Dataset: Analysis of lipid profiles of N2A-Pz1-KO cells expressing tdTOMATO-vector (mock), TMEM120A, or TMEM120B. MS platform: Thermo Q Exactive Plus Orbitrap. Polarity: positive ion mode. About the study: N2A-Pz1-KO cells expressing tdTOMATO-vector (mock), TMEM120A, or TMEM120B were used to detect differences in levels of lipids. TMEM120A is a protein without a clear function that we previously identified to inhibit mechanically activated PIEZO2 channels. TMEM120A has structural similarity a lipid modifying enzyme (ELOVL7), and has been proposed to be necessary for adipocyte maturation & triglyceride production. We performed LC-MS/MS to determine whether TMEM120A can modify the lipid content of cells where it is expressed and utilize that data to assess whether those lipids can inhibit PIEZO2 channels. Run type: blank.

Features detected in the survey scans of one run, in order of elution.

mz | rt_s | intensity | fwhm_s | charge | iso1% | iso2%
455.457 | 620 | 2.4e4 | 18 | - | - | -
397.292 | 620 | 1.8e4 | 15 | - | - | -
301.321 | 620 | 1.8e4 | 12 | - | - | -
343.368 | 620 | 1.4e4 | 16 | - | - | -
399.394 | 620 | 1.4e4 | 12 | - | - | -
391.341 | 621 | 1.9e4 | 17 | - | - | -
315.337 | 622 | 1.6e4 | 12 | - | - | -
392.352 | 623 | 2.4e4 | 15 | - | - | -
363.228 | 623 | 1.7e4 | 18 | - | - | -
406.367 | 625 | 2.3e4 | 16 | - | - | -
336.326 | 625 | 4.3e4 | 20 | - | - | -
347.315 | 625 | 2.9e4 | 17 | - | - | -
598.489 | 625 | 2.6e4 | 13 | - | - | -
422.290 | 625 | 2.5e4 | 34 | - | - | -
306.251 | 625 | 1.8e4 | 15 | - | - | -
448.435 | 626 | 1.4e4 | 18 | - | - | -
369.297 | 627 | 1.9e4 | 19 | - | - | -
408.360 | 627 | 5.1e4 | 12 | 1 | 25 | -
394.344 | 627 | 5.0e4 | 12 | - | - | -
434.420 | 627 | 3.1e4 | 19 | - | - | -
457.328 | 627 | 1.3e4 | 12 | - | - | -
494.172 | 628 | 4.1e4 | 12 | 1 | 33 | -
747.533 | 628 | 1.5e4 | 12 | - | - | -
380.202 | 628 | 1.3e4 | 15 | - | - | -
476.358 | 629 | 1.3e4 | 28 | - | - | -
363.229 | 631 | 1.8e4 | 20 | - | - | -
726.022 | 631 | 1.7e4 | 8 | - | - | -
748.035 | 631 | 1.6e4 | 6 | - | - | -
484.416 | 631 | 2.0e4 | 10 | - | - | -
643.292 | 631 | 1.5e4 | 11 | - | - | -
708.415 | 631 | 1.5e4 | 12 | - | - | -
320.258 | 632 | 4.6e4 | 17 | 1 | 24 | -
554.462 | 632 | 3.4e4 | 13 | 1 | 31 | -
322.243 | 632 | 1.5e4 | 11 | - | - | -
325.213 | 633 | 2.6e4 | 16 | - | - | -
725.520 | 633 | 1.9e4 | 13 | - | - | -
722.430 | 633 | 1.6e4 | 11 | 1 | 43 | -
622.313 | 633 | 3.0e4 | 11 | - | - | -
703.507 | 633 | 2.1e4 | 10 | 2 | 117 | -
656.226 | 634 | 4.9e4 | 11 | 1 | 53 | 34
442.416 | 634 | 3.5e4 | 12 | - | - | -
445.120 | 634 | 2.6e4 | 15 | - | - | -
611.168 | 634 | 2.1e4 | 9 | 1 | 40 | -
309.278 | 634 | 2.1e4 | 9 | - | - | -
317.247 | 634 | 1.7e4 | 15 | - | - | -
369.384 | 634 | 1.7e4 | 18 | - | - | -
379.262 | 635 | 1.9e4 | 13 | - | - | -
633.150 | 636 | 1.9e4 | 12 | - | - | -
698.272 | 636 | 1.8e4 | 9 | 1 | 55 | -
371.101 | 636 | 3.6e4 | 12 | - | - | -
681.494 | 636 | 3.0e4 | 11 | 2 | 83 | -
307.262 | 636 | 1.4e4 | 3 | - | - | -
369.240 | 637 | 1.4e4 | 16 | - | - | -
404.300 | 637 | 2.1e4 | 11 | - | - | -
510.436 | 639 | 2.9e4 | 13 | - | - | -
390.394 | 639 | 1.6e4 | 16 | - | - | -
348.347 | 639 | 1.6e4 | 16 | - | - | -
481.156 | 639 | 1.5e4 | 12 | - | - | -
460.342 | 639 | 1.4e4 | 15 | - | - | -
436.342 | 640 | 3.4e4 | 16 | - | - | -
342.312 | 640 | 2.2e4 | 15 | - | - | -
307.262 | 640 | 1.5e4 | 6 | - | - | -
482.153 | 640 | 1.3e4 | 12 | - | - | -
480.157 | 640 | 5.5e4 | 11 | - | - | -
659.481 | 640 | 3.3e4 | 13 | 2 | 83 | -
450.357 | 640 | 2.3e4 | 13 | - | - | -
325.292 | 640 | 2.1e4 | 98 | - | - | -
398.363 | 640 | 1.4e4 | 35 | - | - | -
637.468 | 641 | 4.5e4 | 11 | 1 | 39 | -
320.235 | 641 | 1.5e4 | 13 | - | - | -
485.112 | 641 | 1.3e4 | 11 | - | - | -
336.287 | 641 | 4.2e4 | 11 | 1 | 22 | -
363.230 | 641 | 1.5e4 | 6 | - | - | -
653.336 | 641 | 1.4e4 | 10 | - | - | -
350.240 | 641 | 1.3e4 | 15 | - | - | -
313.321 | 642 | 1.7e4 | 15 | - | - | -
404.159 | 642 | 5.4e4 | 11 | 1 | 21 | -
637.970 | 643 | 3.2e4 | 12 | 2 | 55 | -
325.271 | 643 | 3.1e4 | 12 | - | - | -
335.291 | 643 | 2.3e4 | 17 | - | - | -
660.484 | 643 | 1.4e4 | 8 | - | - | -
387.132 | 643 | 1.5e4 | 7 | - | - | -
309.279 | 644 | 5.3e4 | 17 | 1 | 26 | -
616.458 | 644 | 1.4e4 | 7 | - | - | -
615.455 | 646 | 4.5e4 | 9 | 2 | 57 | -
466.410 | 646 | 2.6e4 | 14 | 1 | 31 | -
303.232 | 646 | 1.3e4 | 35 | - | - | -
307.263 | 647 | 1.5e4 | 15 | - | - | -
593.442 | 648 | 4.1e4 | 13 | 1 | 34 | -
447.099 | 648 | 2.0e4 | 23 | - | - | -
697.362 | 648 | 1.5e4 | 10 | - | - | -
724.410 | 648 | 4.0e4 | 12 | - | - | -
739.429 | 648 | 2.5e4 | 11 | - | - | -
326.305 | 648 | 1.4e4 | 37 | - | - | -
464.125 | 649 | 5.1e4 | 11 | 1 | 28 | 21
315.289 | 649 | 2.9e4 | 11 | - | - | -
384.383 | 651 | 2.1e4 | 15 | - | - | -
626.361 | 651 | 1.5e4 | 11 | - | - | -
368.425 | 652 | 4.3e4 | 16 | 1 | 32 | -
571.429 | 652 | 4.0e4 | 11 | 2 | 68 | -
640.376 | 652 | 2.1e4 | 11 | 1 | 38 | -
422.384 | 652 | 2.6e4 | 16 | - | - | -
539.255 | 653 | 1.3e4 | 11 | - | - | -
346.295 | 653 | 2.4e4 | 18 | - | - | -
351.250 | 654 | 1.5e4 | 27 | - | - | -
389.268 | 654 | 1.3e4 | 11 | - | - | -
410.399 | 655 | 1.9e4 | 15 | - | - | -
340.321 | 655 | 4.9e4 | 16 | - | - | -
549.917 | 655 | 2.5e4 | 11 | 2 | 37 | -
361.331 | 655 | 2.4e4 | 15 | - | - | -
1080.798 | 655 | 1.4e4 | 10 | 1 | 57 | -
324.298 | 656 | 1.6e4 | 12 | - | - | -
549.416 | 657 | 3.5e4 | 12 | 1 | 26 | -
480.426 | 657 | 2.9e4 | 13 | - | - | -
362.302 | 657 | 1.4e4 | 17 | - | - | -
568.478 | 657 | 1.3e4 | 11 | - | - | -
386.399 | 657 | 1.5e4 | 14 | - | - | -
372.311 | 658 | 3.0e4 | 19 | - | - | -
409.311 | 658 | 4.5e4 | 12 | - | - | -
390.321 | 658 | 4.3e4 | 16 | - | - | -
527.403 | 658 | 2.9e4 | 13 | 2 | 58 | -
424.263 | 658 | 1.3e4 | 11 | - | - | -
424.415 | 659 | 3.7e4 | 14 | 1 | 39 | -
367.281 | 660 | 1.7e4 | 22 | - | - | -
378.357 | 660 | 4.9e4 | 25 | 1 | 23 | -
455.387 | 660 | 2.1e4 | 100 | - | - | -
1036.771 | 660 | 1.7e4 | 11 | - | - | -
398.399 | 661 | 1.7e4 | 27 | - | - | -
469.403 | 661 | 1.5e4 | 101 | - | - | -
448.436 | 661 | 1.5e4 | 20 | - | - | -
505.390 | 662 | 2.5e4 | 12 | - | - | -
356.316 | 662 | 3.1e4 | 16 | 1 | 24 | -
992.745 | 663 | 1.7e4 | 13 | 1 | 59 | -
482.493 | 663 | 1.6e4 | 19 | - | - | -
395.388 | 664 | 1.6e4 | 23 | - | - | -
505.891 | 664 | 1.6e4 | 16 | - | - | -
362.326 | 665 | 2.7e4 | 24 | - | - | -
363.253 | 665 | 2.6e4 | 17 | - | - | -
339.250 | 665 | 2.0e4 | 22 | - | - | -
419.237 | 666 | 1.6e4 | 12 | - | - | -
371.399 | 666 | 2.3e4 | 16 | - | - | -
385.415 | 666 | 1.6e4 | 12 | - | - | -
363.230 | 666 | 1.5e4 | 27 | - | - | -
524.452 | 666 | 1.4e4 | 10 | - | - | -
948.719 | 667 | 1.7e4 | 16 | 1 | 57 | -
314.277 | 667 | 2.7e4 | 15 | - | - | -
333.276 | 667 | 2.5e4 | 11 | - | - | -
337.307 | 668 | 4.7e4 | 15 | - | - | -
301.293 | 668 | 3.2e4 | 11 | - | - | -
512.394 | 668 | 2.6e4 | 10 | - | - | -
483.376 | 668 | 1.8e4 | 9 | 2 | 46 | -
300.289 | 669 | 5.4e4 | 11 | - | - | -
522.204 | 669 | 1.7e4 | 10 | - | - | -
334.331 | 670 | 1.8e4 | 18 | - | - | -
432.388 | 670 | 3.1e4 | 13 | - | - | -
317.305 | 671 | 1.8e4 | 10 | - | - | -
707.168 | 671 | 2.2e4 | 9 | 1 | 50 | -
360.347 | 672 | 5.6e4 | 17 | 1 | 25 | -
772.291 | 672 | 3.6e4 | 13 | 1 | 57 | 38
341.268 | 672 | 2.2e4 | 11 | - | - | -
904.692 | 672 | 2.2e4 | 12 | 1 | 42 | -
526.410 | 672 | 2.0e4 | 15 | - | - | -
417.369 | 672 | 1.6e4 | 26 | - | - | -
445.120 | 672 | 1.4e4 | 14 | - | - | -
459.415 | 673 | 2.7e4 | 15 | - | - | -
403.341 | 673 | 1.6e4 | 10 | - | - | -
424.282 | 673 | 1.4e4 | 18 | - | - | -
349.215 | 674 | 1.6e4 | 25 | - | - | -
363.227 | 674 | 1.4e4 | 17 | - | - | -
399.325 | 675 | 1.8e4 | 12 | - | - | -
346.368 | 676 | 2.5e4 | 13 | - | - | -
860.666 | 676 | 1.8e4 | 12 | - | - | -
394.331 | 676 | 1.5e4 | 13 | - | - | -
440.305 | 676 | 1.4e4 | 8 | - | - | -
383.351 | 676 | 4.4e4 | 16 | - | - | -
437.403 | 676 | 1.6e4 | 16 | - | - | -
374.326 | 677 | 4.7e4 | 16 | - | - | -
334.310 | 678 | 3.6e4 | 19 | 1 | 25 | -
307.280 | 678 | 1.7e4 | 16 | - | - | -
335.199 | 678 | 1.6e4 | 43 | - | - | -
329.352 | 679 | 2.2e4 | 17 | - | - | -
356.292 | 679 | 1.4e4 | 9 | - | - | -
648.010 | 680 | 1.6e4 | 47 | - | - | -
423.344 | 680 | 3.9e4 | 13 | - | - | -
501.389 | 681 | 2.1e4 | 12 | - | - | -
439.318 | 681 | 2.0e4 | 21 | - | - | -
418.388 | 681 | 1.6e4 | 23 | - | - | -
349.307 | 681 | 2.7e4 | 19 | - | - | -
486.370 | 682 | 5.3e4 | 12 | - | - | -
538.144 | 682 | 5.0e4 | 11 | - | - | -
435.040 | 682 | 1.3e4 | 10 | - | - | -
400.414 | 682 | 1.3e4 | 13 | - | - | -
500.386 | 683 | 5.6e4 | 10 | - | - | -
475.172 | 683 | 4.1e4 | 15 | - | - | -
315.232 | 683 | 3.2e4 | 12 | 1 | 30 | -
688.499 | 683 | 1.9e4 | 16 | - | - | -
986.487 | 683 | 4.7e4 | 11 | 1 | 73 | 26
370.331 | 683 | 2.4e4 | 24 | - | - | -
816.640 | 683 | 2.2e4 | 13 | - | - | -
671.391 | 683 | 1.9e4 | 10 | - | - | -
487.373 | 683 | 1.6e4 | 12 | - | - | -
400.342 | 683 | 1.6e4 | 32 | - | - | -
368.316 | 683 | 1.6e4 | 40 | - | - | -
619.978 | 683 | 1.4e4 | 27 | - | - | -
338.289 | 683 | 1.3e4 | 36 | - | - | -
412.414 | 684 | 3.9e4 | 17 | - | - | -
365.266 | 684 | 3.8e4 | 12 | - | - | -
347.291 | 684 | 2.8e4 | 10 | - | - | -
539.144 | 684 | 2.2e4 | 10 | - | - | -
332.258 | 684 | 1.7e4 | 13 | - | - | -
693.454 | 684 | 1.6e4 | 13 | - | - | -
459.352 | 684 | 1.3e4 | 8 | - | - | -
399.265 | 684 | 3.7e4 | 10 | - | - | -
363.229 | 684 | 1.8e4 | 12 | - | - | -
958.456 | 684 | 1.5e4 | 7 | - | - | -
381.217 | 684 | 1.4e4 | 11 | - | - | -
930.425 | 685 | 4.3e4 | 9 | 1 | 56 | -
431.282 | 685 | 3.8e4 | 11 | - | - | -
313.234 | 685 | 2.2e4 | 12 | - | - | -
312.317 | 685 | 1.9e4 | 10 | - | - | -
407.349 | 685 | 1.7e4 | 29 | - | - | -
417.336 | 685 | 1.7e4 | 19 | - | - | -
350.217 | 685 | 1.4e4 | 27 | - | - | -
371.224 | 685 | 1.4e4 | 2 | - | - | -
623.973 | 685 | 1.4e4 | 33 | - | - | -
457.223 | 685 | 1.4e4 | 8 | - | - | -
330.300 | 685 | 3.3e4 | 13 | - | - | -
433.282 | 685 | 2.9e4 | 10 | - | - | -
453.227 | 685 | 2.7e4 | 10 | - | - | -
452.182 | 685 | 2.6e4 | 12 | - | - | -
395.170 | 685 | 2.1e4 | 11 | - | - | -
434.326 | 685 | 1.6e4 | 31 | - | - | -
307.187 | 685 | 1.3e4 | 15 | - | - | -
345.218 | 686 | 4.9e4 | 12 | - | - | -
371.101 | 686 | 3.7e4 | 11 | - | - | -
397.271 | 686 | 3.7e4 | 17 | - | - | -
477.173 | 686 | 1.9e4 | 16 | - | - | -
974.478 | 686 | 1.9e4 | 10 | - | - | -
374.196 | 686 | 1.6e4 | 19 | - | - | -
344.352 | 686 | 1.5e4 | 13 | - | - | -
400.269 | 686 | 1.4e4 | 14 | - | - | -
435.277 | 686 | 1.3e4 | 7 | - | - | -
648.401 | 686 | 1.3e4 | 4 | - | - | -
377.302 | 686 | 1.3e4 | 14 | - | - | -
465.217 | 686 | 2.9e4 | 16 | - | - | -
455.227 | 686 | 2.9e4 | 11 | - | - | -
383.304 | 686 | 2.3e4 | 13 | - | - | -
904.400 | 686 | 2.3e4 | 15 | - | - | -
772.613 | 686 | 2.2e4 | 13 | - | - | -
426.263 | 686 | 1.9e4 | 29 | - | - | -
311.219 | 686 | 1.8e4 | 19 | - | - | -
477.239 | 686 | 1.7e4 | 9 | - | - | -
723.587 | 686 | 1.6e4 | 12 | - | - | -
398.326 | 686 | 1.5e4 | 13 | - | - | -
392.227 | 686 | 1.5e4 | 22 | - | - | -
317.185 | 686 | 1.5e4 | 7 | - | - | -
476.242 | 686 | 1.5e4 | 9 | - | - | -
397.415 | 686 | 1.5e4 | 15 | - | - | -
344.287 | 686 | 1.4e4 | 8 | - | - | -
430.369 | 687 | 3.2e4 | 8 | - | - | -
406.297 | 687 | 2.4e4 | 8 | - | - | -
415.273 | 687 | 2.1e4 | 9 | - | - | -
420.347 | 687 | 1.4e4 | 15 | - | - | -
372.207 | 687 | 1.4e4 | 6 | - | - | -
372.318 | 687 | 1.3e4 | 12 | - | - | -
401.341 | 687 | 2.5e4 | 17 | - | - | -
349.271 | 687 | 2.3e4 | 11 | - | - | -
377.197 | 687 | 1.8e4 | 11 | - | - | -
416.352 | 687 | 1.5e4 | 23 | - | - | -
355.215 | 687 | 1.4e4 | 9 | - | - | -
519.290 | 687 | 1.4e4 | 3 | - | - | -
369.384 | 687 | 1.4e4 | 10 | - | - | -
400.320 | 688 | 2.7e4 | 28 | - | - | -
380.254 | 688 | 1.8e4 | 32 | - | - | -
382.331 | 688 | 1.8e4 | 22 | - | - | -
346.221 | 688 | 1.7e4 | 15 | - | - | -
463.300 | 688 | 1.6e4 | 7 | - | - | -
567.913 | 688 | 1.5e4 | 4 | - | - | -
442.425 | 688 | 1.5e4 | 69 | - | - | -
336.258 | 688 | 1.5e4 | 6 | - | - | -
402.394 | 688 | 1.5e4 | 8 | - | - | -
554.405 | 688 | 5.2e4 | 7 | 1 | 32 | -
442.389 | 688 | 1.6e4 | 26 | - | - | -
385.209 | 688 | 1.5e4 | 19 | - | - | -
410.240 | 688 | 1.3e4 | 14 | - | - | -
615.887 | 688 | 1.3e4 | 7 | - | - | -
790.160 | 689 | 2.3e4 | 18 | - | - | -
473.358 | 689 | 2.2e4 | 6 | - | - | -
465.296 | 689 | 1.4e4 | 27 | - | - | -
390.357 | 689 | 2.4e4 | 18 | - | - | -
453.261 | 689 | 2.2e4 | 13 | - | - | -
728.587 | 689 | 1.9e4 | 15 | - | - | -
361.321 | 689 | 1.7e4 | 10 | - | - | -
395.313 | 689 | 1.6e4 | 11 | - | - | -
414.112 | 689 | 1.6e4 | 62 | - | - | -
343.320 | 689 | 1.5e4 | 12 | - | - | -
474.378 | 690 | 4.4e4 | 12 | - | - | -
405.376 | 690 | 2.3e4 | 13 | - | - | -
487.392 | 690 | 2.1e4 | 27 | - | - | -
343.295 | 690 | 2.0e4 | 18 | - | - | -
414.394 | 690 | 1.4e4 | 53 | - | - | -
323.255 | 690 | 1.4e4 | 18 | - | - | -
425.304 | 690 | 2.4e4 | 12 | - | - | -
462.451 | 690 | 1.9e4 | 12 | - | - | -
307.094 | 690 | 1.5e4 | 19 | - | - | -
391.318 | 690 | 1.3e4 | 19 | - | - | -
762.129 | 691 | 2.0e4 | 18 | - | - | -
579.433 | 691 | 1.4e4 | 10 | - | - | -
339.325 | 692 | 3.7e4 | 47 | 1 | 29 | -
436.254 | 692 | 1.4e4 | 27 | - | - | -
540.141 | 692 | 1.3e4 | 10 | - | - | -
363.229 | 693 | 1.7e4 | 5 | - | - | -
672.504 | 693 | 1.4e4 | 11 | - | - | -
367.281 | 693 | 1.3e4 | 6 | - | - | -
307.224 | 693 | 1.6e4 | 9 | - | - | -
476.467 | 693 | 1.5e4 | 12 | - | - | -
466.534 | 694 | 2.9e4 | 14 | - | - | -
364.318 | 694 | 2.7e4 | 11 | - | - | -
684.561 | 694 | 2.1e4 | 15 | - | - | -
441.371 | 694 | 1.9e4 | 24 | - | - | -
396.347 | 695 | 1.9e4 | 20 | - | - | -
420.404 | 695 | 1.4e4 | 12 | - | - | -
365.236 | 695 | 1.3e4 | 122 | - | - | -
325.220 | 695 | 1.3e4 | 3 | - | - | -
415.361 | 695 | 1.3e4 | 9 | - | - | -
363.229 | 696 | 1.9e4 | 5 | - | - | -
448.290 | 696 | 1.4e4 | 21 | - | - | -
369.242 | 696 | 1.7e4 | 11 | - | - | -
414.357 | 697 | 4.6e4 | 17 | - | - | -
741.496 | 697 | 1.6e4 | 27 | - | - | -
374.305 | 697 | 1.5e4 | 20 | - | - | -
343.340 | 697 | 2.6e4 | 16 | - | - | -
367.260 | 697 | 1.4e4 | 3 | - | - | -
348.347 | 698 | 1.9e4 | 13 | - | - | -
331.320 | 698 | 1.9e4 | 11 | - | - | -
483.452 | 698 | 1.5e4 | 9 | - | - | -
393.333 | 698 | 2.1e4 | 13 | - | - | -
357.283 | 699 | 3.2e4 | 13 | - | - | -
451.375 | 699 | 1.6e4 | 16 | - | - | -
456.440 | 699 | 1.4e4 | 26 | - | - | -
529.439 | 700 | 1.8e4 | 38 | - | - | -
381.383 | 700 | 4.5e4 | 12 | - | - | -
414.430 | 702 | 3.4e4 | 15 | - | - | -
423.430 | 702 | 1.7e4 | 8 | - | - | -
363.194 | 702 | 1.4e4 | 9 | - | - | -
329.304 | 702 | 2.8e4 | 13 | - | - | -
438.430 | 702 | 2.5e4 | 16 | - | - | -
325.220 | 702 | 1.5e4 | 6 | - | - | -
428.409 | 702 | 1.4e4 | 58 | - | - | -
781.186 | 703 | 2.2e4 | 7 | - | - | -
314.341 | 703 | 1.4e4 | 23 | - | - | -
373.259 | 703 | 1.3e4 | 11 | - | - | -
832.293 | 703 | 1.3e4 | 5 | - | - | -
807.260 | 703 | 1.8e4 | 9 | - | - | -
382.387 | 703 | 1.6e4 | 10 | - | - | -
593.906 | 703 | 1.4e4 | 32 | - | - | -
315.177 | 703 | 1.4e4 | 4 | - | - | -
612.163 | 703 | 1.4e4 | 6 | - | - | -
464.422 | 704 | 4.0e4 | 17 | - | - | -
377.338 | 704 | 3.6e4 | 16 | - | - | -
340.321 | 704 | 1.6e4 | 7 | - | - | -
446.238 | 704 | 1.4e4 | 6 | - | - | -
846.309 | 704 | 5.0e4 | 10 | 1 | 62 | 49
357.299 | 704 | 3.8e4 | 22 | - | - | -
337.346 | 704 | 3.2e4 | 16 | - | - | -
327.195 | 704 | 2.7e4 | 7 | - | - | -
363.302 | 704 | 2.2e4 | 15 | - | - | -
363.229 | 704 | 1.5e4 | 13 | - | - | -
450.255 | 704 | 1.5e4 | 15 | - | - | -
618.979 | 704 | 1.3e4 | 4 | - | - | -
450.406 | 705 | 3.3e4 | 16 | - | - | -
375.289 | 705 | 2.4e4 | 25 | - | - | -
394.293 | 705 | 2.1e4 | 10 | - | - | -
579.926 | 705 | 2.0e4 | 19 | - | - | -
790.247 | 705 | 1.9e4 | 6 | - | - | -
626.970 | 705 | 1.5e4 | 34 | - | - | -
508.348 | 706 | 3.7e4 | 8 | - | - | -
349.179 | 706 | 1.9e4 | 43 | - | - | -
319.299 | 706 | 1.6e4 | 12 | - | - | -
544.457 | 706 | 1.3e4 | 10 | - | - | -
458.347 | 706 | 2.5e4 | 17 | - | - | -
782.186 | 706 | 1.7e4 | 4 | - | - | -
432.368 | 706 | 1.5e4 | 5 | - | - | -
407.312 | 706 | 1.5e4 | 3 | - | - | -
742.564 | 706 | 1.5e4 | 18 | - | - | -
419.355 | 707 | 5.4e4 | 11 | - | - | -
429.239 | 707 | 4.8e4 | 11 | - | - | -
805.263 | 707 | 4.3e4 | 12 | 1 | 82 | -
781.225 | 707 | 4.0e4 | 10 | - | - | -
422.305 | 707 | 2.2e4 | 13 | - | - | -
363.286 | 707 | 2.1e4 | 13 | - | - | -
352.328 | 707 | 2.0e4 | 12 | - | - | -
762.179 | 707 | 1.3e4 | 3 | - | - | -
372.256 | 707 | 5.3e4 | 13 | - | - | -
446.383 | 707 | 4.1e4 | 11 | 1 | 31 | -
641.444 | 707 | 2.4e4 | 20 | 1 | 64 | -
596.509 | 707 | 2.4e4 | 10 | - | - | -
728.548 | 707 | 1.9e4 | 15 | - | - | -
652.004 | 707 | 1.8e4 | 78 | - | - | -
584.472 | 707 | 1.6e4 | 23 | - | - | -
